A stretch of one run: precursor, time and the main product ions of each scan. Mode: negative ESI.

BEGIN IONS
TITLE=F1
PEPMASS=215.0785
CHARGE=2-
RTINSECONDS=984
60.651 19
100.233 16
115.463 16
125.873 26
127.118 13
128.995 19
130.268 14
154.432 16
155.044 14
166.992 48
182.859 25
194.987 100
195.005 26
200.212 15
216.654 16
218.935 44
END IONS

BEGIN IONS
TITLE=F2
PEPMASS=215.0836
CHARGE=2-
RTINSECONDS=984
54.716 14
60.732 23
63.580 19
69.522 15
89.570 14
106.009 15
111.280 14
116.995 21
125.872 32
127.319 14
128.995 35
166.992 57
182.860 22
194.987 100
195.005 32
216.891 73
END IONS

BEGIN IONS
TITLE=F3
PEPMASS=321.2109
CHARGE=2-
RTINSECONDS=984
60.732 5
65.156 2
71.530 2
87.457 2
96.959 46
101.086 2
155.862 2
200.840 3
216.886 11
254.987 7
272.996 4
280.982 5
300.991 5
321.210 100
END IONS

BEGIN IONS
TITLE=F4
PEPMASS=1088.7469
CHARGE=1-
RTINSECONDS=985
101.071 32
143.118 73
144.103 31
155.082 75
183.113 34
186.124 38
197.129 100
225.161 29
232.111 25
256.204 33
299.210 27
508.353 43
659.784 25
881.298 26
893.625 29
927.741 26
955.481 25
1088.734 78
END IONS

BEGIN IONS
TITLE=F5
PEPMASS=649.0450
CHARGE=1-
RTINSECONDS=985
61.013 19
140.025 10
150.066 9
260.234 11
289.269 13
302.234 25
435.020 21
649.046 100
END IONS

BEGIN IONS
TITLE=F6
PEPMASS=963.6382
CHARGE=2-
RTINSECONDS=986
147.060 13
210.017 84
217.473 13
225.186 17
227.202 100
228.204 14
302.181 14
490.216 17
690.399 14
849.030 25
849.527 20
END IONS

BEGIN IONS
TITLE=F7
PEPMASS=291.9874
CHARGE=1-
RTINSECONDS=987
218.836 6
228.025 100
291.987 95
END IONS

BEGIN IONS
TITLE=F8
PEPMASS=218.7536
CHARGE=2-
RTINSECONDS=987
132.990 27
154.992 25
170.986 27
178.992 65
190.990 21
198.981 100
199.000 55
END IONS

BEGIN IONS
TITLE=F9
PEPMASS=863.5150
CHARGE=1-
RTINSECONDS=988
61.004 63
68.039 43
80.963 38
95.857 37
184.024 43
213.014 100
522.791 49
535.472 36
END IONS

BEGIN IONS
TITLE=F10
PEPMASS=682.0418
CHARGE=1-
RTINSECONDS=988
61.005 65
213.014 64
226.001 37
376.794 38
453.032 100
682.046 58
END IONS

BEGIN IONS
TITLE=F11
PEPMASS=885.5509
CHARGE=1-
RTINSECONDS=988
235.803 66
302.239 100
322.997 60
513.051 60
703.843 65
756.326 65
END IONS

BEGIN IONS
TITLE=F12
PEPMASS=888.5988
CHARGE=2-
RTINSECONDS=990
170.508 16
214.910 19
227.201 100
673.253 18
774.488 43
888.595 35
1115.135 18
END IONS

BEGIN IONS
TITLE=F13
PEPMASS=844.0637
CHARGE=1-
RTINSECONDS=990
61.004 100
61.007 100
275.936 84
313.122 96
429.051 81
482.992 96
END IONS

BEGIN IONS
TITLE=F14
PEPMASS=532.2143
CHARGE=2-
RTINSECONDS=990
58.658 23
59.671 22
60.910 43
91.414 20
99.445 22
144.963 41
155.277 24
176.719 23
180.624 22
215.100 75
215.127 100
221.776 25
396.352 26
END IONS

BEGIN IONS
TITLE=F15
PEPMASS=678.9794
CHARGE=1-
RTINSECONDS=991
61.014 6
112.924 5
166.992 100
302.185 13
314.986 15
483.675 5
634.526 5
678.981 14
END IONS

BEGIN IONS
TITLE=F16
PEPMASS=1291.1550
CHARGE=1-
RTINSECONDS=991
229.566 100
499.258 84
809.528 83
898.398 91
END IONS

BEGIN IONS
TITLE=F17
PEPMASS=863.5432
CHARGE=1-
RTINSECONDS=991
61.001 67
213.014 100
302.188 54
424.026 29
435.024 37
611.572 29
END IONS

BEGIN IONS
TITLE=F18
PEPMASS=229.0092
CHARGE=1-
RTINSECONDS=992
229.009 100
END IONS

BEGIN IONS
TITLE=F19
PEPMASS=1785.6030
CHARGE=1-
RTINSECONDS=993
215.669 100
269.656 16
438.618 16
539.449 49
1109.515 17
END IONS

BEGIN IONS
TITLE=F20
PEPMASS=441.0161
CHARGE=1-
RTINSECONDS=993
61.012 10
84.109 5
96.959 18
150.864 5
273.939 4
283.299 5
287.001 5
302.239 11
441.016 100
END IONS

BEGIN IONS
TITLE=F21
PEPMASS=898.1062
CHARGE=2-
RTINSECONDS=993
143.220 17
158.925 28
227.201 100
258.923 22
601.468 22
605.989 18
668.457 22
670.902 22
703.255 22
783.992 31
841.006 21
982.628 21
1409.019 21
1691.387 22
END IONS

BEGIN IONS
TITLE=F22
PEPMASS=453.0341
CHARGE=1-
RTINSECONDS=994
61.006 11
69.024 6
92.995 8
143.011 24
154.200 6
213.015 54
222.106 6
302.233 12
453.035 100
END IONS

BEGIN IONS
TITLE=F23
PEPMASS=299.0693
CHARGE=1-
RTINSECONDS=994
116.995 5
213.015 11
232.984 6
253.253 7
257.022 100
278.985 47
299.069 49
END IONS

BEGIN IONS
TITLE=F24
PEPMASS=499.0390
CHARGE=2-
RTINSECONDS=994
57.470 10
58.051 11
65.694 10
71.206 12
113.140 11
121.110 11
213.014 25
218.922 31
347.872 13
453.032 100
487.308 15
END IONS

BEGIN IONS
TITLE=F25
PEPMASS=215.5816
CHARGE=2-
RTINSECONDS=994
60.650 20
64.010 15
65.616 14
87.913 17
88.800 15
104.208 16
108.039 17
108.318 15
112.885 15
125.872 33
166.992 47
194.987 100
218.902 27
END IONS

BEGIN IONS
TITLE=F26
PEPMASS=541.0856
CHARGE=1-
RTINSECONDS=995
61.005 4
195.023 8
213.014 70
215.065 10
215.098 4
231.026 4
257.003 6
497.096 100
503.785 3
END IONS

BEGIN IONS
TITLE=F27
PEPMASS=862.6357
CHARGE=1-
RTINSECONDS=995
75.875 28
94.952 31
213.014 52
217.948 100
270.286 27
426.504 33
588.891 39
691.816 35
768.203 36
END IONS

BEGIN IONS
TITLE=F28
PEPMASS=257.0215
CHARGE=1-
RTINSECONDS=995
92.995 9
213.014 100
216.989 32
218.934 18
236.996 15
257.022 56
END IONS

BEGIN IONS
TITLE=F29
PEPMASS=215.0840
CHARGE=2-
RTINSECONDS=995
56.860 12
60.713 17
62.915 13
74.987 14
125.871 16
128.995 30
151.583 15
153.128 14
166.992 57
178.729 14
182.860 22
194.987 100
195.006 18
217.230 41
END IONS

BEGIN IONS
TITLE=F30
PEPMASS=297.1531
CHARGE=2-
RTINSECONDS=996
53.491 2
60.712 3
67.341 2
92.927 2
103.060 2
104.214 2
144.964 2
149.003 2
183.012 8
217.231 8
228.989 3
248.995 2
255.005 2
256.984 6
276.990 6
297.153 100
END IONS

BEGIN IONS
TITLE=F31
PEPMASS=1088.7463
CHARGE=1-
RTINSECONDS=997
122.043 17
141.066 15
143.119 33
153.103 15
155.082 41
186.124 35
197.129 61
256.203 18
257.162 17
284.239 15
299.212 20
442.071 15
508.349 21
510.576 15
737.531 31
893.622 60
932.655 39
1088.755 100
END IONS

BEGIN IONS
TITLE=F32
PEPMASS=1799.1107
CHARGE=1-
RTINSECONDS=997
158.924 55
195.852 21
216.022 34
216.046 100
225.547 21
371.992 22
1400.750 22
1799.123 31
END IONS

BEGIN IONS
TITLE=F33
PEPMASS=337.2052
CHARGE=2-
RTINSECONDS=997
59.180 4
60.745 5
66.007 4
92.257 3
94.785 3
96.959 34
133.746 4
186.832 3
216.665 11
216.690 7
254.659 4
266.987 9
296.995 6
302.198 4
316.981 20
337.206 100
END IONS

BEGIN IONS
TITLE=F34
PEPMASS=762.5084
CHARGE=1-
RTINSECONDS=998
61.011 76
213.758 47
289.320 54
302.238 100
704.326 63
END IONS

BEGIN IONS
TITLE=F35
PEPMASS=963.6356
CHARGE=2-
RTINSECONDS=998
180.013 20
206.108 22
210.018 95
225.185 28
227.201 100
244.386 19
428.434 21
493.675 23
512.002 22
706.625 35
849.026 25
849.527 47
END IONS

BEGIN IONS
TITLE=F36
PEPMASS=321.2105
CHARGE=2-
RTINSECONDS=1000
60.709 3
71.175 2
77.675 3
86.131 2
96.959 46
103.560 3
109.284 3
118.565 3
147.919 3
149.901 3
151.754 3
162.921 3
193.629 3
217.320 11
252.988 4
254.985 7
300.986 5
321.210 100
END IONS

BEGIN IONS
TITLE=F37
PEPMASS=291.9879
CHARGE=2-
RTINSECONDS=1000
61.005 5
228.025 93
291.987 100
END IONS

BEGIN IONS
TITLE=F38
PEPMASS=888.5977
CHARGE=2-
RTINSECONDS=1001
125.416 15
136.161 16
158.786 14
227.201 100
302.190 35
317.515 15
647.845 17
652.400 20
774.492 30
774.986 19
1484.929 21
END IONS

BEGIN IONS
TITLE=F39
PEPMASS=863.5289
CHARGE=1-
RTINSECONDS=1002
61.004 96
67.887 47
74.040 44
102.943 37
178.836 40
213.014 100
522.259 49
687.776 49
763.119 50
END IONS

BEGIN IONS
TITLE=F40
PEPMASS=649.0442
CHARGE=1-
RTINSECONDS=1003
60.999 12
61.002 14
118.005 10
144.907 9
435.023 18
488.558 10
649.045 100
END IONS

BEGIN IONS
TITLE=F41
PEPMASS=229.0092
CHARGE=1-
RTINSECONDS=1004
229.009 100
END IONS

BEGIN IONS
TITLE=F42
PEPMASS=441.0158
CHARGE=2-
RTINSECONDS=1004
59.194 5
66.549 5
68.613 6
91.952 4
96.959 19
128.660 5
138.224 5
146.637 4
169.292 4
218.847 9
248.567 4
300.264 5
327.889 4
341.213 5
441.017 100
END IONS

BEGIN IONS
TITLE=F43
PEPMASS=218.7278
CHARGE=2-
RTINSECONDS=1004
61.009 41
67.316 18
122.716 17
128.802 21
132.990 25
141.531 16
154.992 17
170.987 42
178.992 62
190.990 23
198.982 100
199.000 56
199.019 24
END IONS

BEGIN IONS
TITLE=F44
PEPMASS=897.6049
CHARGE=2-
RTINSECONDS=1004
132.970 20
179.016 20
227.202 100
382.930 21
470.772 21
519.386 19
679.401 35
783.510 23
END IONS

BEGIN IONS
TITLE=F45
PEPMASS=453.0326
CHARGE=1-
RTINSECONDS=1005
55.990 5
61.005 12
65.093 6
112.985 6
143.011 24
201.855 6
213.014 61
293.884 6
353.340 6
453.034 100
END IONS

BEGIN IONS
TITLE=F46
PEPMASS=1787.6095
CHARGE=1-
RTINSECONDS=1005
208.520 43
259.210 49
426.771 64
541.463 100
1415.626 53
1509.797 58
END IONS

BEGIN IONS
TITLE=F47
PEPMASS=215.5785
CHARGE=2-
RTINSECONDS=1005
76.577 21
87.340 24
93.943 28
110.212 22
113.085 21
125.872 75
128.995 44
131.570 24
157.862 29
166.992 79
194.987 100
195.006 47
218.909 61
END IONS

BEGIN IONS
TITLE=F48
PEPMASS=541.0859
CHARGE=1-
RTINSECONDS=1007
195.023 8
213.014 61
217.937 4
217.961 3
257.005 4
497.096 100
END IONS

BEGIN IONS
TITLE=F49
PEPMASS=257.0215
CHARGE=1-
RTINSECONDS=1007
57.082 8
61.006 10
188.996 11
213.014 100
216.989 30
217.922 12
257.021 56
END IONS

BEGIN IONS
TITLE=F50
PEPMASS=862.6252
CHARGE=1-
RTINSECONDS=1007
61.009 100
213.016 55
399.287 45
504.815 45
691.491 47
709.134 58
728.766 49
828.760 60
END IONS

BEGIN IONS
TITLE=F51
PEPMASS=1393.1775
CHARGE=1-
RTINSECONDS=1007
146.380 28
217.202 100
239.047 32
654.447 32
END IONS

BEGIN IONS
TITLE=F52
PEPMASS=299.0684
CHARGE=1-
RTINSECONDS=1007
112.985 5
116.995 5
213.014 9
217.194 17
232.985 7
253.253 7
257.021 100
273.967 5
278.986 51
299.068 48
END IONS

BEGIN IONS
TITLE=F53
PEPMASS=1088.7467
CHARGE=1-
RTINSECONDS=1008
101.071 22
143.118 42
155.081 62
186.123 37
197.129 100
256.204 42
282.180 33
330.138 22
376.846 24
453.535 23
489.210 22
508.351 36
578.874 26
647.770 28
893.622 48
1088.738 57
END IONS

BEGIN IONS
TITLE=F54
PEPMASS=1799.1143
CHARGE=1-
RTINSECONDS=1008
158.925 92
172.347 43
302.174 56
437.651 50
456.118 45
458.247 48
497.213 49
1528.496 50
1799.111 100
END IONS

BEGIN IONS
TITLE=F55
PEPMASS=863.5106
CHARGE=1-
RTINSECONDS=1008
61.002 100
129.828 41
139.088 43
152.894 42
168.157 51
213.014 99
302.234 88
302.821 41
704.782 45
END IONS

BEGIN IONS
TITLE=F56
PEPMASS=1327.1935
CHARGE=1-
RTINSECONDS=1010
106.110 26
216.025 53
216.050 100
284.245 26
1226.420 31
1327.187 59
END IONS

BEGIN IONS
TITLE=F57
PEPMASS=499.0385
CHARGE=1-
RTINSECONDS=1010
188.906 10
213.014 12
215.269 25
453.035 100
END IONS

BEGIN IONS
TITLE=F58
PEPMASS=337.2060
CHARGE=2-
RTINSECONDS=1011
55.652 3
61.231 4
67.766 4
96.959 30
100.655 4
116.995 4
132.979 4
216.878 6
216.902 9
256.983 4
266.989 4
268.694 3
276.990 6
296.988 5
316.981 22
337.206 100
END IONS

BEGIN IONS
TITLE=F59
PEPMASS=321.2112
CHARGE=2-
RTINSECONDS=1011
51.402 2
51.778 2
52.129 2
57.132 3
60.731 3
71.906 2
93.750 3
96.959 49
131.813 3
201.217 2
216.882 12
254.986 10
272.998 3
280.984 4
300.990 8
321.210 100
END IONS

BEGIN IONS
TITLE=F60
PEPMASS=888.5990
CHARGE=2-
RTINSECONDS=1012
152.309 11
156.863 13
172.262 17
172.278 16
190.866 14
205.011 15
217.320 64
227.202 100
236.176 14
266.212 15
289.695 14
652.392 19
653.905 18
END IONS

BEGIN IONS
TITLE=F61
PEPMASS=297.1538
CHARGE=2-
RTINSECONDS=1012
50.492 2
61.012 4
107.577 2
144.965 2
170.986 2
183.012 9
183.138 3
184.020 3
193.962 2
228.990 5
248.996 2
251.619 2
256.985 6
276.991 6
279.233 2
297.153 100
END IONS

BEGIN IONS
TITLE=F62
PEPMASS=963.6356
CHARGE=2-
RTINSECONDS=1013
133.218 15
141.792 18
146.027 15
195.140 16
199.171 19
210.017 95
227.202 100
706.536 25
END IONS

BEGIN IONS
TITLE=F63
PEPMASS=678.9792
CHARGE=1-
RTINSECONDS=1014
95.927 4
166.992 100
298.933 4
314.985 13
374.683 4
456.203 4
556.991 3
678.979 11
END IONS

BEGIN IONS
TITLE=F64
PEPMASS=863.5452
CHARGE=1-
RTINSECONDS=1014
61.006 47
91.921 25
213.014 100
533.859 35
600.947 29
658.706 34
END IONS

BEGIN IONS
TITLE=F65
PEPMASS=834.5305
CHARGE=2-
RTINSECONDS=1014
59.864 40
61.000 44
61.003 100
63.664 39
89.503 42
97.198 39
119.761 45
145.107 44
177.712 45
262.184 45
325.445 48
END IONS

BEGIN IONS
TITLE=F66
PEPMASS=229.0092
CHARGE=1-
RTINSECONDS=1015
229.009 100
END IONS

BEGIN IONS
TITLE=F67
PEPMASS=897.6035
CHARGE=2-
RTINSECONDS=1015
193.138 20
199.171 31
227.202 100
237.963 21
679.406 38
783.501 50
1689.455 27
END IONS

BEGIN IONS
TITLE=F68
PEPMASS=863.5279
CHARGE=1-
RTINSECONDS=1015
61.005 66
213.014 100
302.247 46
362.965 30
377.708 29
435.023 36
END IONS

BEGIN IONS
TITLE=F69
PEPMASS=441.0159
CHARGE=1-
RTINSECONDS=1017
61.013 11
96.959 12
130.038 5
144.964 8
302.186 15
441.017 100
END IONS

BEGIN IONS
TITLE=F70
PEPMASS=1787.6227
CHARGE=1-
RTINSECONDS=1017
214.939 100
222.697 16
305.573 13
497.471 35
541.463 33
769.209 16
1379.601 15
1682.562 18
END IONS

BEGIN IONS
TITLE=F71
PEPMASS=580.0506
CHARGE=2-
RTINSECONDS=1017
51.255 4
60.957 9
66.594 5
73.446 5
81.482 5
99.555 5
146.161 5
209.072 5
214.923 43
296.248 5
367.033 6
389.625 5
580.051 100
603.473 5
END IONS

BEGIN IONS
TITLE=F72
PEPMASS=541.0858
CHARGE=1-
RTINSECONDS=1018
61.004 3
61.006 3
144.964 4
195.023 8
200.132 3
213.014 73
257.004 5
497.096 100
END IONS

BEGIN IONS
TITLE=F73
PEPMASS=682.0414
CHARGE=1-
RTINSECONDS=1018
54.007 26
103.086 25
143.010 30
213.015 40
217.928 36
217.951 100
302.182 26
319.370 26
349.987 27
403.232 25
442.140 26
453.033 90
682.041 61
END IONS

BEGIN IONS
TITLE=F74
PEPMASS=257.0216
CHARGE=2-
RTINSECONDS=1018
53.490 6
56.628 6
61.010 12
101.330 7
102.066 6
114.814 7
131.747 6
134.742 7
140.996 7
195.670 6
213.014 100
216.989 28
228.988 15
231.024 7
236.996 9
241.438 6
257.020 47
270.060 7
END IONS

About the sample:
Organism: Mus musculus
Acquired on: Thermo Q Exactive HF-X Orbitrap
This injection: extract: water/methanol/MTBE liquid-liquid partition; genotype: p53 K316P mutant; strain: C57BL/6J; method: reversed phase C18 lipidomics, positive/negative switching; material: liver; chromatography: Reversed phase; Acquity BEH C18 (100 x 2.1mm, 1.7um)
Study: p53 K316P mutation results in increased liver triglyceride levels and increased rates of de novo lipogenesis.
